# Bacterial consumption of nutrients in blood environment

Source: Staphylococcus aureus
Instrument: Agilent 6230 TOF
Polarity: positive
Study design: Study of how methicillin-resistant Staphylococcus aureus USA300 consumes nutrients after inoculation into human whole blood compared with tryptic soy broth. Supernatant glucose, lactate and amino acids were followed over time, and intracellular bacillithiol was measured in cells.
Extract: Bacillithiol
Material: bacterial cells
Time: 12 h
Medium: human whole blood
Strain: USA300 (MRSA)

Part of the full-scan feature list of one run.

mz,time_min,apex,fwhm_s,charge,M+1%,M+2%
266.155,1.08,1.1e5,6,-,-,-
195.112,1.08,1.0e5,6,-,-,-
249.190,1.08,6.0e4,6,-,-,-
269.249,1.08,6.0e4,7,-,-,-
179.109,1.08,5.5e4,7,-,-,-
253.188,1.08,5.1e4,5,-,-,-
267.178,1.09,3.0e5,8,-,-,-
227.202,1.09,7.4e4,5,-,-,-
369.357,1.11,5.7e5,18,1,29,6
453.173,1.11,5.6e5,7,1,26,12
437.199,1.11,3.8e5,6,1,27,-
415.220,1.11,1.7e5,7,1,25,-
396.329,1.11,9.8e4,7,1,28,-
432.243,1.13,6.6e5,6,1,27,6
353.232,1.13,4.9e5,8,1,22,-
544.368,1.13,3.4e5,5,1,38,-
404.213,1.13,1.8e5,6,-,-,-
341.268,1.13,8.8e4,8,-,-,-
336.325,1.13,6.0e4,9,-,-,-
425.144,1.14,1.7e5,6,-,-,-
183.153,1.14,1.5e5,7,-,-,-
369.218,1.14,1.1e5,7,-,-,-
516.337,1.14,8.1e4,4,-,-,-
249.209,1.16,1.3e5,6,-,-,-
286.150,1.16,1.0e5,6,-,-,-
480.218,1.16,8.2e4,7,-,-,-
415.299,1.16,5.4e4,7,-,-,-
139.112,1.18,2.1e5,7,-,-,-
513.144,1.18,8.3e4,6,-,-,-
529.119,1.18,5.6e4,5,-,-,-
371.248,1.19,2.9e5,5,1,22,12
228.200,1.19,1.6e5,8,-,-,-
355.117,1.19,1.0e5,4,-,-,-
387.221,1.19,1.0e5,7,-,-,-
339.124,1.19,8.3e4,5,-,-,-
349.266,1.19,7.4e4,5,-,-,-
317.141,1.19,7.0e4,6,-,-,-
333.154,1.19,6.5e4,5,-,-,-
244.196,1.19,6.3e4,7,-,-,-
245.133,1.19,5.6e4,5,-,-,-
166.089,1.21,3.8e5,7,1,12,-
271.192,1.21,2.5e5,8,1,16,-
361.146,1.21,2.1e5,6,1,20,-
329.233,1.21,1.3e5,6,-,-,-
322.083,1.21,9.7e4,8,-,-,-
266.235,1.21,7.3e4,6,-,-,-
450.324,1.21,5.9e4,8,1,40,-
360.039,1.21,5.3e4,7,-,-,-
368.245,1.23,1.9e5,13,-,-,-
538.350,1.23,5.2e4,7,-,-,-
152.072,1.24,2.7e5,8,1,10,-
183.085,1.24,1.3e5,9,-,-,-
792.606,1.24,1.1e5,19,1,54,17
127.112,1.24,7.7e4,13,-,-,-
174.119,1.24,5.6e4,6,-,-,-
138.034,1.26,2.4e5,17,-,-,-
139.118,1.26,1.2e5,8,-,-,-
145.124,1.26,1.1e5,11,-,-,-
399.127,1.26,1.1e5,36,1,26,-
312.234,1.26,7.1e4,8,-,-,-
155.050,1.26,6.7e4,23,-,-,-
105.043,1.28,2.3e6,11,1,6,-
122.058,1.28,2.1e6,14,1,6,-
64.017,1.28,1.4e6,11,1,3,-
122.094,1.28,1.1e6,29,-,-,-
79.990,1.28,1.0e6,17,1,3,8
81.032,1.28,7.9e5,11,1,4,-
97.005,1.28,6.2e5,17,1,4,7
139.074,1.28,4.5e5,11,1,9,-
163.087,1.28,3.0e5,10,1,12,-
212.097,1.28,2.2e5,6,-,-,-
146.070,1.28,2.1e5,15,-,-,-
121.016,1.28,2.0e5,18,-,-,-
180.103,1.28,1.6e5,11,-,-,-
249.059,1.28,1.0e5,7,1,26,-
303.080,1.29,5.9e5,8,1,15,9
287.106,1.29,5.7e5,6,1,16,-
265.124,1.29,2.6e5,7,-,-,-
394.274,1.29,1.2e5,7,-,-,-
287.227,1.29,8.0e4,7,-,-,-
196.101,1.29,7.3e4,9,-,-,-
328.132,1.29,6.7e4,5,-,-,-
105.090,1.31,8.8e5,55,-,-,-
295.292,1.31,6.0e5,10,1,20,36
160.135,1.31,2.1e5,56,-,-,-
143.119,1.31,2.1e5,56,-,-,-
146.118,1.31,1.5e5,54,-,-,-
229.145,1.31,1.4e5,8,-,-,-
113.097,1.31,8.7e4,9,-,-,-
186.062,1.31,8.3e4,22,-,-,-
148.128,1.31,7.5e4,12,-,-,-
109.101,1.31,7.1e4,9,-,-,-
57.070,1.31,5.6e4,45,-,-,-
85.083,1.31,5.3e4,53,-,-,-
111.117,1.33,1.0e6,12,1,9,-
129.125,1.33,5.7e5,10,-,-,-
170.156,1.33,2.6e5,12,-,-,-
220.122,1.33,2.2e5,13,-,-,-
187.172,1.33,1.4e5,13,-,-,-
69.070,1.33,1.1e5,15,-,-,-
385.225,1.33,1.1e5,8,1,19,20
207.164,1.33,5.7e4,8,-,-,-
55.053,1.33,5.3e4,30,-,-,-
537.399,1.34,1.6e5,10,-,-,-
242.105,1.34,8.4e4,8,-,-,-
483.357,1.34,8.4e4,13,1,33,-
553.374,1.36,1.5e5,10,1,33,19
425.316,1.36,1.4e5,14,-,-,-
245.132,1.36,1.3e5,16,1,19,-
563.380,1.36,5.6e4,15,1,33,19
251.189,1.39,1.9e5,13,-,-,-
767.198,1.39,1.4e5,8,1,44,-
190.109,1.39,1.4e5,15,-,-,-
309.232,1.39,1.2e5,14,-,-,-
690.113,1.41,6.0e5,8,1,39,47
674.140,1.41,3.1e5,8,1,41,41
229.115,1.41,9.6e4,4,-,-,-
132.067,1.43,1.6e5,13,-,-,-
215.129,1.43,1.1e5,11,1,12,-
669.183,1.43,8.8e4,7,1,49,42
135.104,1.43,8.0e4,19,-,-,-
193.148,1.43,5.9e4,6,-,-,-
148.133,1.44,7.1e4,8,-,-,-
84.081,1.46,6.6e5,55,-,-,-
127.051,1.46,9.6e4,13,-,-,-
123.089,1.49,7.2e4,7,-,-,-
516.248,1.51,4.4e5,5,1,40,9
447.298,1.51,3.7e5,6,1,24,-
211.148,1.51,2.9e5,15,-,-,-
505.339,1.51,1.7e5,14,1,30,-
178.126,1.51,1.6e5,25,-,-,-
463.272,1.51,1.1e5,6,-,-,-
521.314,1.51,6.3e4,5,-,-,-
442.343,1.51,6.2e4,14,-,-,-
405.230,1.51,5.8e4,6,-,-,-
269.190,1.51,5.8e4,14,-,-,-
252.182,1.51,5.5e4,14,-,-,-
130.051,1.53,3.9e6,7,1,7,-
188.095,1.53,1.9e6,14,1,10,-
745.223,1.53,1.2e6,5,1,51,13
876.294,1.53,9.4e5,4,1,57,18
616.181,1.53,8.8e5,5,1,40,9
171.079,1.53,8.5e5,14,-,-,-
662.222,1.53,5.3e5,5,1,44,10
331.214,1.53,4.5e5,6,1,17,-
657.206,1.53,4.5e5,5,1,43,10
860.299,1.53,4.4e5,5,1,55,18
389.256,1.53,4.3e5,7,1,21,-
676.236,1.53,4.1e5,5,1,42,10
844.272,1.53,4.0e5,5,1,53,19
674.220,1.53,3.8e5,6,1,44,-
273.172,1.53,3.4e5,14,1,16,-
261.128,1.53,1.8e5,6,1,17,-
84.044,1.53,1.7e5,7,-,-,-
131.106,1.53,8.7e4,54,-,-,-
743.226,1.53,7.6e4,5,1,43,-
172.086,1.53,7.4e4,11,-,-,-
176.097,1.53,7.4e4,13,-,-,-
874.296,1.53,6.5e4,4,1,52,-
347.188,1.53,5.2e4,6,-,-,-
367.246,1.54,9.1e5,22,1,25,4
192.035,1.54,7.6e5,7,1,8,5
171.188,1.54,6.3e5,32,-,-,-
826.314,1.54,3.3e5,5,1,54,16
188.203,1.54,2.5e5,30,1,13,-
229.106,1.54,1.8e5,5,1,14,12
440.217,1.54,1.1e5,6,1,38,-
605.145,1.54,6.6e4,6,-,-,-
614.182,1.54,5.8e4,5,1,43,-
272.262,1.54,5.6e4,35,-,-,-
130.160,1.56,1.4e7,32,1,10,-
123.095,1.56,8.1e4,12,-,-,-
368.429,1.56,6.4e4,8,-,-,-
651.149,1.57,4.6e5,7,1,41,41
478.326,1.57,4.4e5,5,1,37,-
714.156,1.57,3.5e5,8,1,41,10
428.377,1.57,2.0e5,5,-,-,-
411.051,1.57,8.1e4,7,-,-,-
450.360,1.57,7.5e4,4,-,-,-
781.306,1.57,5.9e4,7,1,54,48
426.362,1.59,5.8e5,6,1,29,-
400.347,1.59,2.7e5,9,1,26,9
424.347,1.59,2.1e5,8,1,30,-
448.346,1.59,1.8e5,5,1,29,-
186.224,1.59,1.8e5,15,1,15,-
328.289,1.59,1.1e5,13,1,20,-
148.128,1.59,7.8e4,10,-,-,-
59.050,1.61,1.4e7,55,-,-,-
117.091,1.61,7.5e6,56,-,-,-
88.076,1.61,7.3e5,55,-,-,-
75.044,1.61,3.6e5,55,-,-,-
89.062,1.61,2.4e5,55,-,-,-
133.088,1.61,2.3e5,55,-,-,-
147.104,1.61,1.8e5,55,-,-,-
415.047,1.61,1.5e5,15,1,22,63
471.109,1.61,1.3e5,18,1,25,65
133.119,1.61,1.1e5,31,-,-,-
107.106,1.61,8.9e4,55,-,-,-
100.076,1.62,2.0e6,56,-,-,-
98.984,1.62,1.4e6,12,-,-,-
104.070,1.62,3.7e5,7,-,-,-
197.131,1.62,2.8e5,6,-,-,-
215.071,1.62,2.7e5,11,1,7,-
129.102,1.62,2.1e5,14,-,-,-
145.023,1.62,1.3e5,10,-,-,-
73.065,1.62,1.0e5,55,-,-,-
87.056,1.62,8.9e4,9,-,-,-
217.089,1.62,8.8e4,10,-,-,-
74.060,1.62,8.5e4,13,-,-,-
203.072,1.62,6.6e4,10,-,-,-
186.055,1.62,6.5e4,11,-,-,-
255.174,1.62,5.9e4,6,1,20,-
157.028,1.64,2.0e6,11,1,4,-
144.983,1.64,2.8e5,11,1,5,45
195.091,1.64,2.8e5,6,1,9,-
198.055,1.64,2.4e5,11,1,7,-
159.044,1.64,2.0e5,10,-,-,-
140.011,1.64,1.6e5,11,-,-,-
116.069,1.64,6.8e4,56,-,-,-
200.073,1.64,6.5e4,9,-,-,-
173.059,1.64,5.8e4,9,-,-,-
80.974,1.64,5.2e4,10,-,-,-
121.119,1.66,1.4e5,57,-,-,-
269.104,1.66,7.8e4,8,-,-,-
134.113,1.66,7.1e4,16,-,-,-
383.151,1.67,2.0e5,22,1,25,-
75.096,1.69,1.2e5,5,-,-,-
83.061,1.69,8.1e4,56,-,-,-
148.132,1.69,7.4e4,6,-,-,-
112.999,1.69,5.3e4,9,-,-,-
74.096,1.71,1.5e6,10,-,-,-
115.119,1.71,8.1e4,11,-,-,-
466.115,1.71,5.9e4,15,-,-,-
227.086,1.72,7.4e4,7,-,-,-
132.101,1.72,6.9e4,19,-,-,-
410.053,1.72,5.1e4,14,-,-,-
169.037,1.74,2.1e5,7,1,7,-
353.125,1.74,1.9e5,9,1,23,20
109.075,1.74,1.3e5,4,-,-,-
227.177,1.74,6.6e4,4,-,-,-
234.101,1.74,6.5e4,6,-,-,-
114.090,1.76,1.2e6,4,1,9,-
172.133,1.76,3.2e5,4,1,11,-
409.188,1.76,2.1e5,10,1,28,20
155.118,1.76,1.8e5,4,-,-,-
766.537,1.77,5.4e4,11,1,51,-
399.121,1.81,5.2e4,8,1,22,12
61.037,1.84,1.7e7,6,-,-,-
102.061,1.84,3.1e6,7,1,4,-
62.037,1.84,3.5e5,7,-,-,-
107.076,1.84,1.4e5,7,-,-,-
740.521,1.84,8.1e4,11,1,45,-
160.107,1.84,6.7e4,7,-,-,-
519.335,1.86,5.1e4,8,1,44,12
105.031,1.87,8.8e4,9,-,-,-
60.033,1.89,8.8e5,9,-,-,-
117.083,1.91,6.3e5,9,-,-,-
383.146,1.91,1.8e5,8,-,-,-
159.018,1.94,8.1e4,10,-,-,-
466.109,1.94,6.5e4,17,1,20,-
537.162,1.96,7.6e4,7,-,-,-
269.076,1.97,7.6e5,11,1,12,5
177.110,1.97,6.9e4,11,-,-,-
292.092,1.97,6.7e4,11,1,14,-
61.027,2.01,1.5e7,11,1,2,-
119.067,2.01,9.9e6,11,1,6,-
102.052,2.01,2.8e6,11,1,4,-
76.062,2.01,5.2e5,11,1,4,-
107.067,2.01,1.3e5,11,-,-,-
149.078,2.01,1.2e5,11,-,-,-
162.064,2.01,9.7e4,11,-,-,-
135.065,2.01,8.3e4,12,-,-,-
269.092,2.12,5.4e5,8,1,12,10
537.172,2.12,1.1e5,8,1,26,-
405.130,2.14,2.1e5,7,1,19,3
466.119,2.14,7.9e4,13,-,-,-
139.082,2.16,7.1e4,9,1,11,-
100.075,2.17,3.8e6,9,-,-,-
158.119,2.17,6.4e5,8,1,10,-
199.147,2.17,3.9e5,7,1,13,-
141.102,2.17,3.6e5,8,1,10,-
160.131,2.21,8.7e4,11,-,-,-
172.119,2.22,7.3e4,14,-,-,-
157.027,2.24,1.1e6,13,1,4,-
98.983,2.24,7.8e5,13,-,-,-
353.125,2.24,3.2e5,14,1,21,19
409.188,2.24,3.1e5,60,1,24,20
198.053,2.24,1.9e5,13,1,7,-
204.089,2.24,1.7e5,6,1,14,-
215.070,2.24,1.5e5,13,1,7,-
159.040,2.24,1.3e5,26,1,5,-
140.011,2.24,9.0e4,13,-,-,-
222.100,2.24,8.2e4,6,1,14,-
297.062,2.24,7.7e4,13,1,15,20
217.089,2.24,5.4e4,9,1,11,-
145.025,2.24,5.2e4,13,-,-,-
334.086,2.31,1.3e5,17,1,15,7
137.046,2.32,6.2e6,9,1,7,-
273.089,2.32,2.3e6,7,1,14,1
178.075,2.32,7.8e5,9,-,-,-
195.090,2.32,7.3e5,9,1,11,-
197.106,2.32,1.3e5,9,-,-,-
183.091,2.32,1.2e5,11,1,11,-
266.201,2.32,1.0e5,6,1,19,-
179.083,2.32,8.1e4,5,-,-,-
210.138,2.34,1.0e5,6,-,-,-
295.070,2.34,5.2e4,11,1,18,-
320.095,2.36,6.1e4,20,-,-,-
122.092,2.37,1.5e5,43,-,-,-
175.004,2.37,5.7e4,17,-,-,-
171.044,2.44,1.5e5,20,-,-,-
112.999,2.44,1.5e5,19,-,-,-
153.067,2.46,1.0e5,9,-,-,-
222.100,2.47,3.2e5,9,1,11,3
204.090,2.47,3.1e5,9,1,11,-
212.106,2.51,1.2e5,8,1,15,-
376.056,2.51,5.1e4,8,-,-,-
251.041,2.52,2.1e5,7,1,7,10
75.044,2.56,1.2e5,89,-,-,-
88.076,2.57,2.5e5,93,-,-,-
121.116,2.59,7.2e4,19,-,-,-
162.080,2.61,1.3e5,199,-,-,-
282.283,2.61,1.2e5,90,-,-,-
278.216,2.61,5.3e4,148,-,-,-
59.055,2.62,4.9e6,170,-,-,-
117.092,2.62,2.6e6,93,-,-,-
119.099,2.62,8.3e5,83,-,-,-
102.089,2.62,3.8e5,87,1,7,-
338.346,2.62,2.4e5,91,1,27,5
84.081,2.62,2.1e5,90,-,-,-
143.119,2.62,7.9e4,91,-,-,-
129.102,2.62,7.8e4,96,-,-,-
147.104,2.62,6.3e4,105,-,-,-
120.102,2.64,2.3e5,96,-,-,-
133.091,2.64,7.9e4,61,-,-,-
89.063,2.64,7.8e4,90,-,-,-
153.067,2.67,1.8e5,8,1,9,-
79.021,2.69,1.0e5,8,-,-,-
284.103,2.71,1.4e5,18,1,18,-
199.110,2.71,1.0e5,21,-,-,-
227.179,2.71,5.5e4,11,-,-,-
376.056,2.77,6.5e4,9,1,12,16
126.022,2.79,4.0e5,11,1,4,5
251.040,2.79,2.7e5,9,1,7,10
167.051,2.79,1.7e5,11,1,7,6
184.066,2.79,1.1e5,12,1,12,23
501.070,2.79,5.7e4,8,1,16,23
378.197,2.81,7.3e4,183,1,24,-
144.049,2.94,9.9e4,12,-,-,-
399.126,2.94,7.2e4,183,1,25,12
106.087,2.97,1.2e5,101,-,-,-
134.082,2.97,5.3e4,91,-,-,-
123.056,3.01,4.2e5,12,-,-,-
164.085,3.01,6.5e4,12,-,-,-
60.045,3.07,1.2e7,99,-,-,-
118.086,3.07,5.2e6,89,-,-,-
101.072,3.07,1.8e6,105,-,-,-
258.222,3.07,1.6e5,10,-,-,-
185.131,3.07,1.5e5,9,1,12,-
314.290,3.07,5.7e4,9,-,-,-
148.099,3.09,8.0e4,68,-,-,-
132.102,3.09,5.3e4,93,-,-,-
146.028,3.21,1.3e5,14,-,-,-
206.051,3.22,9.5e4,29,1,10,-
245.046,3.26,8.2e4,63,-,-,-
303.089,3.31,5.1e4,62,-,-,-
258.222,3.36,2.5e5,10,1,17,-
185.131,3.36,1.8e5,10,1,12,-
314.288,3.36,7.4e4,9,1,22,-
482.280,3.52,5.3e4,110,-,-,-
532.400,3.54,5.3e4,126,-,-,-
148.102,3.56,6.5e4,9,-,-,-
443.340,3.67,5.1e4,169,-,-,-
384.156,3.69,1.7e5,42,-,-,-
383.151,3.79,2.8e5,182,-,-,-
124.086,3.82,8.2e4,124,-,-,-
267.082,3.89,5.4e4,11,-,-,-
194.120,3.91,6.4e4,180,1,20,-
426.362,3.96,1.0e5,148,-,-,-
399.311,3.96,5.4e4,140,-,-,-
400.345,4.02,7.6e4,132,-,-,-
406.137,4.04,4.8e5,13,1,17,-
349.059,4.04,2.6e5,70,-,-,-
130.160,4.06,3.9e6,139,-,-,-
422.111,4.06,2.0e5,14,1,17,11
131.163,4.11,3.7e5,142,-,-,-
188.203,4.11,5.6e4,135,-,-,-
194.051,4.12,5.9e4,26,-,-,-
171.187,4.19,1.6e5,137,1,14,-
371.041,4.24,7.6e4,77,1,14,-
367.242,4.31,2.6e5,167,1,28,-
189.071,4.31,9.0e4,24,1,12,-
148.044,4.32,3.9e5,23,1,7,5
77.078,4.32,6.7e4,137,-,-,-
782.570,4.37,1.2e5,38,1,48,-
76.076,4.41,1.6e6,122,-,-,-
146.070,4.42,2.5e5,86,-,-,-
106.045,4.42,1.5e5,87,-,-,-
784.584,4.46,6.2e4,41,1,44,-
105.042,4.51,2.7e6,86,-,-,-
